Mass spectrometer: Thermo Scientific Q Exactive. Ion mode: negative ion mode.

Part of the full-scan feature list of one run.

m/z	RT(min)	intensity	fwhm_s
821.001	15.06	5.2e6	48
903.004	15.06	4.4e6	41
674.036	15.06	1.4e6	24
862.002	15.06	1.2e6	8
471.033	15.06	5.3e6	49
635.039	15.06	3.6e6	40
985.006	15.06	2.8e6	42
645.015	15.06	2.2e6	41
373.010	15.06	1.2e6	59
656.995	15.07	7.0e6	52
686.017	15.07	3.2e6	26
822.004	15.07	1.3e6	48
604.013	15.08	1.4e6	31
904.007	15.08	1.1e6	28
304.852	15.08	3.0e6	5
386.779	15.08	2.3e6	3
468.700	15.08	1.2e6	3
224.023	15.09	1.5e7	63
140.963	15.09	1.4e7	5
222.913	15.09	2.4e6	5
96.969	15.10	5.2e6	3
78.959	15.10	2.0e6	2
715.539	15.10	1.2e6	28
305.189	15.10	2.4e6	2
387.264	15.10	1.8e6	2
469.346	15.10	1.0e6	2
973.527	15.10	8.7e5	10
717.043	15.12	3.0e6	34
879.543	15.12	2.4e6	17
891.023	15.12	2.3e6	31
768.521	15.12	1.4e6	25
850.523	15.12	1.2e6	34
388.029	15.12	3.0e7	53
306.026	15.12	3.0e7	58
470.032	15.12	2.2e7	50
552.035	15.12	1.9e7	41
387.271	15.12	2.1e6	6
932.024	15.12	1.6e6	25
920.545	15.12	1.6e6	20
973.026	15.12	1.3e6	12
469.356	15.12	1.2e6	6
809.020	15.13	3.0e6	26
799.045	15.13	1.6e6	33
127.996	15.13	1.6e6	17
291.007	15.13	1.3e6	67
881.048	15.13	1.1e6	34
141.070	15.14	1.3e7	4
78.959	15.14	1.7e6	6
96.969	15.15	4.8e6	3
697.997	15.15	1.6e6	38
727.519	15.15	1.4e6	27
455.013	15.15	9.1e5	51
305.023	15.16	3.2e8	58
387.026	15.16	2.7e8	53
469.028	15.16	1.7e8	50
551.031	15.16	1.1e8	41
633.035	15.16	7.6e7	38
715.037	15.16	5.4e7	36
797.040	15.16	2.6e7	36
879.043	15.16	1.5e7	36
961.045	15.16	7.5e6	26
307.027	15.16	5.8e6	56
920.044	15.16	3.0e6	20
797.542	15.16	2.3e6	17
838.543	15.16	2.3e6	21
740.002	15.16	1.3e6	50
727.018	15.16	3.4e6	34
225.024	15.16	2.8e6	63
756.540	15.16	1.7e6	19
141.017	15.17	1.0e9	71
553.036	15.17	4.4e6	41
127.001	15.17	2.8e6	19
223.020	15.17	2.2e8	63
389.030	15.17	6.2e6	53
961.547	15.17	1.4e6	20
304.853	15.19	2.7e6	7
386.784	15.19	2.0e6	6
932.525	15.19	1.3e6	11
468.706	15.19	1.1e6	6
850.022	15.20	2.9e6	32
839.044	15.20	9.6e5	14
140.963	15.21	1.3e7	6
222.914	15.21	2.3e6	6
686.518	15.21	1.3e6	21
223.124	15.23	1.9e6	2
714.955	15.23	1.2e6	6
574.993	15.23	6.2e6	54
780.000	15.24	1.1e6	19
141.070	15.24	1.3e7	3
223.127	15.24	2.0e6	2
615.994	15.24	1.7e6	6
813.014	15.24	1.1e6	6
320.996	15.25	4.0e6	9
428.022	15.26	9.1e5	58
345.015	15.27	1.4e7	71
222.914	15.27	1.8e6	6
238.994	15.27	1.1e6	13
553.011	15.27	1.1e6	56
427.018	15.28	7.8e6	60
492.990	15.28	4.5e6	56
